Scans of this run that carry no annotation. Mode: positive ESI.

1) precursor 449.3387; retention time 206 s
(59.0627,100)
(59.0851,6)
(179.1465,5)
(431.3889,78)

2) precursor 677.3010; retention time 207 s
(617.1771,100)
(617.2945,15)
(617.3839,22)
(617.4418,11)
(641.4618,15)

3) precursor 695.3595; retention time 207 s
(59.0619,13)
(580.5406,4)
(581.2784,1)
(635.4600,2)
(637.3437,3)
(637.4254,1)
(693.1434,2)
(695.3619,100)

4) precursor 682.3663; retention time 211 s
(88.1112,2)
(119.0845,4)
(165.0340,3)
(237.1641,6)
(279.1232,2)
(531.2736,14)
(622.1885,3)
(622.4243,8)
(637.3005,3)
(637.3238,5)
(637.3482,6)
(665.3500,19)
(682.3655,100)

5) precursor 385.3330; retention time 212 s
(59.0628,2)
(109.1039,3)
(123.0383,1)
(203.1496,5)
(367.3710,14)
(368.3182,18)
(368.3568,14)
(385.3341,100)

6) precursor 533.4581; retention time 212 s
(116.0550,2)
(117.0713,2)
(119.0842,17)
(120.0883,7)
(133.0629,5)
(149.0960,2)
(221.0439,2)
(244.1021,3)
(265.2124,1)
(307.2638,3)
(473.2308,1)
(487.4636,10)
(497.4326,11)
(501.3946,2)
(515.4410,9)
(515.4590,3)
(515.4926,3)
(533.4568,100)

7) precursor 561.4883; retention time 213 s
(109.1046,3)
(123.1170,2)
(145.0976,2)
(293.2458,1)
(337.2320,1)
(397.2915,2)
(398.2992,2)
(417.3612,5)
(449.3546,2)
(525.4631,5)
(543.4713,10)
(561.4847,100)

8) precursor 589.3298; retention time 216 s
(59.0625,24)
(425.3349,3)
(463.3875,1)
(529.1492,1)
(587.5494,1)
(589.3261,100)

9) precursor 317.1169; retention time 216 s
(95.0870,12)
(98.9724,6)
(119.0855,7)
(128.9507,7)
(172.9466,8)
(256.9657,100)
(256.9873,5)
(274.9773,59)
(282.2516,5)
(317.1154,42)

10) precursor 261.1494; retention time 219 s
(98.9742,100)
(99.0099,10)
(99.9775,29)
(116.9868,7)
(140.0026,30)
(141.0084,6)
(158.9962,21)
(159.0361,32)
(160.0060,17)
(160.0383,31)
(177.0111,9)
(201.0612,5)

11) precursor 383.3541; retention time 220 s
(57.0733,8)
(67.0577,17)
(67.0649,7)
(81.0726,9)
(109.1023,100)
(127.1111,23)
(239.2368,9)
(288.9329,6)
(301.1417,62)
(323.2263,13)
(333.3263,8)
(341.2446,8)
(351.3227,5)
(369.3408,13)

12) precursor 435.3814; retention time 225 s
(93.0735,1)
(121.1005,1)
(153.1209,1)
(175.1521,1)
(229.0050,1)
(235.1767,1)
(239.1518,1)
(333.2798,1)
(347.3171,1)
(379.2749,1)
(385.3181,1)
(399.3686,1)
(403.3239,1)
(417.3029,1)
(417.3474,1)
(417.3742,6)
(417.4080,3)
(435.3807,100)

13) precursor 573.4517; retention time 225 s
(119.0836,1)
(133.0676,1)
(161.1310,6)
(279.2309,2)
(293.2061,1)
(295.2237,12)
(301.2115,10)
(321.2416,4)
(415.2765,1)
(453.1775,1)
(464.4152,1)
(486.3274,1)
(513.1882,3)
(513.2378,2)
(513.8890,1)
(537.4621,1)
(555.4202,1)
(556.3835,1)
(573.4492,100)

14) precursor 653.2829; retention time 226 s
(329.0976,2)
(352.9982,1)
(409.0623,2)
(485.0943,2)
(541.1603,13)
(580.2669,2)
(597.2206,25)
(636.3274,10)
(651.1865,2)
(653.2822,100)

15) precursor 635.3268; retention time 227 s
(163.1105,4)
(215.1478,2)
(219.1743,8)
(223.0495,2)
(271.2079,2)
(279.1121,2)
(305.0349,2)
(335.1842,2)
(353.1995,2)
(361.0927,3)
(417.1554,4)
(467.1364,7)
(523.2034,25)
(579.2628,30)
(603.4617,2)
(635.3271,100)

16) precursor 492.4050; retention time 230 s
(102.0925,4)
(102.1280,100)
(163.0148,4)
(251.0473,13)
(307.1090,25)
(363.1735,48)
(419.2385,28)
(433.2660,5)
(475.2993,55)
(492.4079,40)

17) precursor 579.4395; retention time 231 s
(223.0530,1)
(279.1139,1)
(279.2336,1)
(293.2490,1)
(300.2071,1)
(301.1407,15)
(302.2186,1)
(391.1011,1)
(391.3887,1)
(403.3590,1)
(417.3776,1)
(435.3542,1)
(445.3673,1)
(467.1411,3)
(519.4119,1)
(523.2003,5)
(543.4783,5)
(544.4838,1)
(561.4873,17)
(562.4943,1)
(577.5577,1)
(579.4389,100)

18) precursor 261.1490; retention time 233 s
(54.9907,7)
(98.9768,100)
(99.9775,45)
(116.9837,7)
(140.0044,27)
(141.0058,7)
(159.0324,36)
(159.9979,4)
(160.0336,12)
(177.0411,8)
(178.9626,13)
(200.0578,14)

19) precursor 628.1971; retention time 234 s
(207.0325,4)
(223.0635,21)
(266.9991,15)
(281.0528,13)
(285.0101,7)
(297.0815,6)
(299.0643,6)
(341.0180,14)
(355.0702,78)
(359.0305,5)
(371.1008,100)
(429.0898,15)
(445.1205,26)
(593.1613,8)
(611.1685,8)
(628.1976,37)

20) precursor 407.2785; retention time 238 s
(81.0720,1)
(119.0849,1)
(121.1024,1)
(137.1348,1)
(147.1183,1)
(161.1310,1)
(169.0986,1)
(184.0755,1)
(214.9511,1)
(273.2530,1)
(281.2486,1)
(289.2874,1)
(304.9860,1)
(363.2845,9)
(389.3456,5)
(407.2762,100)

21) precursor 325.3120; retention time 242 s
(69.0683,2)
(83.0869,4)
(121.1026,3)
(135.1195,6)
(153.1289,2)
(195.1773,6)
(199.1725,6)
(204.9814,8)
(205.1957,4)
(233.2265,6)
(289.2899,2)
(293.2811,2)
(307.1589,5)
(307.2641,7)
(325.3164,100)

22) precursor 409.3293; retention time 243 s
(57.0715,1)
(71.0864,2)
(135.1162,1)
(149.0221,16)
(150.0268,8)
(167.0327,3)
(168.0371,1)
(195.1222,1)
(279.1579,2)
(280.1650,2)
(349.3084,1)
(377.3438,3)
(391.3596,6)
(391.3945,2)
(392.2877,8)
(392.3492,2)
(409.3306,100)

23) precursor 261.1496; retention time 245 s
(54.9890,14)
(98.9768,100)
(99.9785,27)
(116.9834,20)
(137.0620,22)
(140.0016,60)
(140.9581,17)
(141.0038,70)
(158.0107,23)
(158.9932,24)
(159.0339,21)
(159.9971,18)
(160.0368,18)
(177.0394,37)
(200.0605,13)
(201.0268,7)

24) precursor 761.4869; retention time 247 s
(179.1060,5)
(219.1740,100)
(744.4584,12)
(761.4852,84)

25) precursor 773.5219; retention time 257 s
(184.0728,9)
(185.0760,1)
(219.1740,5)
(755.5421,20)
(756.5264,1)
(756.5846,1)
(773.5305,100)

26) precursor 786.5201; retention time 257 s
(59.0623,7)
(88.1119,1)
(184.0738,15)
(617.3130,1)
(645.4832,2)
(768.5186,2)
(768.5551,12)
(786.5172,100)

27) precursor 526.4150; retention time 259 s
(133.0653,9)
(177.0903,81)
(327.1817,29)
(509.4734,4)
(526.4122,100)

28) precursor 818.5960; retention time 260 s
(184.0728,12)
(635.4659,13)
(759.4595,16)
(800.5835,15)
(818.5910,100)

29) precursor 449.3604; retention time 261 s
(59.0630,22)
(319.2646,2)
(389.3816,1)
(431.3579,2)
(431.3885,2)
(449.3611,100)

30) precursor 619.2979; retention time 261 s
(117.0093,2)
(305.0919,1)
(321.2399,2)
(339.2534,2)
(361.1570,1)
(417.2184,1)
(473.2877,1)
(507.1554,1)
(533.2219,2)
(563.2311,4)
(589.2854,10)
(601.4599,1)
(619.2969,100)

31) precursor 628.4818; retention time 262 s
(133.0646,2)
(177.0907,39)
(415.2347,11)
(485.3463,2)
(569.3559,17)
(611.4359,8)
(611.4812,3)
(628.4811,100)

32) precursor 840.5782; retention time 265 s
(184.0724,3)
(657.5087,12)
(781.5020,17)
(822.5656,2)
(840.5755,100)

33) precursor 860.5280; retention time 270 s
(184.0719,1)
(661.4835,7)
(677.4698,6)
(785.4708,3)
(801.4503,21)
(842.5975,1)
(844.5413,3)
(844.5638,2)
(860.5248,100)

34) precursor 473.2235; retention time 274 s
(147.0195,13)
(147.1158,4)
(165.0307,6)
(229.0015,5)
(305.0343,5)
(361.0962,12)
(417.1593,100)
(473.2226,41)

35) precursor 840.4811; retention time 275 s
(184.0719,3)
(588.3379,1)
(622.3082,1)
(622.3340,1)
(657.5048,6)
(755.4184,1)
(780.5629,1)
(781.4991,12)
(822.5730,2)
(840.4813,100)

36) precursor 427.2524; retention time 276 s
(88.1129,2)
(164.9845,14)
(165.0903,2)
(178.9994,21)
(180.9790,7)
(192.9778,3)
(194.9949,14)
(196.9746,2)
(197.0088,2)
(210.9912,2)
(214.9872,2)
(247.0618,10)
(261.0813,2)
(262.9892,2)
(263.0557,6)
(265.0747,3)
(277.0708,2)
(317.1762,3)
(329.1426,2)
(410.3943,2)
(410.4080,3)
(427.2525,100)

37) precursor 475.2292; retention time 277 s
(147.0199,10)
(147.1165,4)
(149.0251,5)
(165.0314,5)
(231.0095,4)
(306.0360,4)
(362.0988,6)
(362.1971,5)
(363.1052,8)
(363.1723,5)
(417.1590,5)
(418.1624,42)
(419.1645,100)
(475.2287,66)

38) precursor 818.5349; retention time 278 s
(184.0725,32)
(217.1611,2)
(219.1732,3)
(635.4673,32)
(678.4753,8)
(718.4980,6)
(759.4610,44)
(800.5840,9)
(818.5447,100)

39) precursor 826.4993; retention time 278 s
(184.0728,22)
(808.5783,97)
(826.4964,100)

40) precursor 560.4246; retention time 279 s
(88.1125,31)
(287.1679,1)
(361.1902,2)
(397.2928,1)
(525.4074,2)
(542.4667,3)
(543.9214,2)
(560.4222,100)

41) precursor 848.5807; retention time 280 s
(184.0730,23)
(789.4975,6)
(830.5701,80)
(848.5794,100)

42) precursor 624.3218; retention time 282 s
(223.0514,2)
(224.0549,2)
(225.0564,1)
(272.2088,2)
(273.2128,1)
(279.1143,1)
(280.1177,2)
(281.1205,2)
(336.1806,2)
(337.1845,2)
(338.1864,1)
(435.1602,2)
(436.1636,2)
(454.1270,1)
(455.1289,4)
(456.1329,3)
(510.1889,2)
(511.1922,9)
(512.1946,15)
(567.2548,4)
(568.2574,12)
(624.3212,100)

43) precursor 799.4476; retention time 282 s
(184.0731,32)
(185.0758,5)
(781.5587,100)
(799.4476,8)

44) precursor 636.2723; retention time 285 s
(137.1334,5)
(184.0727,11)
(205.0421,6)
(215.1438,5)
(223.0505,24)
(279.1176,16)
(453.1305,8)
(509.1856,46)
(565.2545,36)
(576.4415,5)
(601.5222,5)
(619.2968,29)
(619.3365,6)
(621.2662,6)
(621.3124,100)

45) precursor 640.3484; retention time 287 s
(454.1266,5)
(455.1293,6)
(510.1892,15)
(511.1924,27)
(566.2515,6)
(567.2549,23)
(622.3137,5)
(623.3172,100)
(640.3433,14)

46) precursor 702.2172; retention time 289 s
(184.0735,5)
(223.0631,18)
(266.9986,11)
(281.0510,16)
(285.0095,5)
(297.0825,13)
(299.0623,6)
(315.0920,4)
(341.0179,28)
(355.0710,67)
(359.0302,8)
(371.1015,63)
(429.0895,46)
(445.1197,47)
(519.1382,4)
(643.2912,13)
(644.2957,91)
(667.1793,11)
(702.2150,100)

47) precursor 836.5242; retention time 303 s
(184.0729,9)
(653.4644,3)
(653.5084,4)
(777.4502,21)
(777.5030,6)
(818.5754,25)
(836.5226,100)

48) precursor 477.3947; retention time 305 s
(59.0621,8)
(151.1435,3)
(181.0340,3)
(205.0409,3)
(215.1374,1)
(271.2051,7)
(279.1152,5)
(335.1761,7)
(361.1056,7)
(363.2799,5)
(403.3568,4)
(417.1618,13)
(417.1893,1)
(417.2902,3)
(417.3795,3)
(435.3311,1)
(445.3712,17)
(477.3922,100)

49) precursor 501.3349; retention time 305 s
(119.0855,14)
(163.1101,8)
(219.1745,54)
(367.2827,24)
(371.2877,16)
(441.3367,9)
(445.3663,9)
(453.3705,31)
(466.2899,27)
(469.3669,32)
(483.3815,100)
(483.4504,5)

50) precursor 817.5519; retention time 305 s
(163.1112,6)
(179.1057,3)
(184.0723,3)
(185.0745,2)
(219.1745,17)
(364.1880,6)
(470.2273,4)
(526.2929,6)
(576.2741,5)
(582.3543,2)
(632.3353,17)
(670.3812,3)
(688.3954,39)
(744.4598,17)
(800.5220,7)
(817.5580,100)

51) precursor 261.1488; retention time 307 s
(98.9764,100)
(99.9808,12)
(140.0009,41)
(141.0029,20)
(158.9963,13)
(159.0333,13)
(160.0371,10)
(200.0617,11)
(201.0100,26)
(243.2132,12)

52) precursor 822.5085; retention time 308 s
(184.0729,5)
(386.1688,2)
(604.3325,3)
(638.4840,1)
(638.5474,1)
(639.4929,7)
(762.5455,1)
(763.4855,12)
(766.4385,2)
(804.5566,7)
(819.9712,1)
(822.5049,100)

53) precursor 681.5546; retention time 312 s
(468.4742,2)
(474.4684,2)
(492.4811,2)
(498.4850,22)
(509.1849,3)
(565.2468,2)
(621.3112,10)
(622.4792,34)
(681.5526,100)

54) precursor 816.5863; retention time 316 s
(184.0735,13)
(219.1722,1)
(236.2356,3)
(264.2758,1)
(474.4610,1)
(492.4797,3)
(633.4908,1)
(633.5214,1)
(633.5458,2)
(697.5298,1)
(698.5323,1)
(744.4752,1)
(756.4810,1)
(756.5577,12)
(757.4363,1)
(757.4987,1)
(757.5424,5)
(758.5762,3)
(784.5726,1)
(798.5503,1)
(798.5981,6)
(816.5851,100)

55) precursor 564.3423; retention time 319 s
(203.1418,2)
(219.1735,56)
(260.1642,22)
(346.1765,41)
(564.3440,100)

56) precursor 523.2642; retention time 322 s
(107.0491,7)
(129.0701,2)
(131.0853,9)
(144.0561,3)
(145.0651,3)
(159.0193,12)
(159.0802,50)
(215.0848,10)
(253.1233,6)
(523.2623,100)

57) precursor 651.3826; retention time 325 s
(131.0830,3)
(159.0815,23)
(163.1119,3)
(184.0698,3)
(187.1497,2)
(215.1430,23)
(231.0748,12)
(251.1060,5)
(253.1218,19)
(271.2086,4)
(287.1396,6)
(309.1840,8)
(336.2666,5)
(337.2810,3)
(365.2502,6)
(539.2568,26)
(595.3150,47)
(616.4910,6)
(616.5111,6)
(643.3313,10)
(651.3851,100)

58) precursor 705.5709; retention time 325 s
(124.9990,2)
(184.0733,35)
(185.0767,12)
(186.0775,16)
(187.0792,2)
(525.8925,2)
(705.5731,100)

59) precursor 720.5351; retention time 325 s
(184.0728,3)
(262.2531,1)
(280.2626,2)
(346.0155,1)
(444.2145,1)
(461.7910,2)
(500.4865,8)
(501.4837,2)
(518.4929,9)
(519.4979,2)
(621.3499,3)
(636.4126,1)
(650.4231,1)
(651.4305,1)
(654.4189,1)
(661.4594,1)
(680.4398,2)
(691.0007,7)
(691.5001,5)
(718.2271,1)
(718.2409,1)
(720.5327,100)

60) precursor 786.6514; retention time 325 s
(86.0968,6)
(184.0733,24)
(185.0766,3)
(198.0913,2)
(219.1737,2)
(350.1738,6)
(568.3384,5)
(600.5186,1)
(603.5048,1)
(715.5727,3)
(723.5436,3)
(724.5422,2)
(768.5844,20)
(786.6478,100)

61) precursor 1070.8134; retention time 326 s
(184.0756,2)
(461.7910,1)
(500.4897,3)
(720.5332,8)
(721.0357,3)
(812.5768,1)
(852.5211,1)
(863.5060,1)
(1070.8131,100)

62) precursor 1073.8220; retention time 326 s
(453.3318,8)
(540.4760,9)
(664.4646,20)
(721.0248,5)
(721.0479,8)
(723.5413,100)
(724.5411,25)
(1071.3164,6)
(1071.8108,9)
(1073.8151,65)

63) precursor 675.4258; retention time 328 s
(184.0726,73)
(675.4225,100)

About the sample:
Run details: run type: pooled QC
Study: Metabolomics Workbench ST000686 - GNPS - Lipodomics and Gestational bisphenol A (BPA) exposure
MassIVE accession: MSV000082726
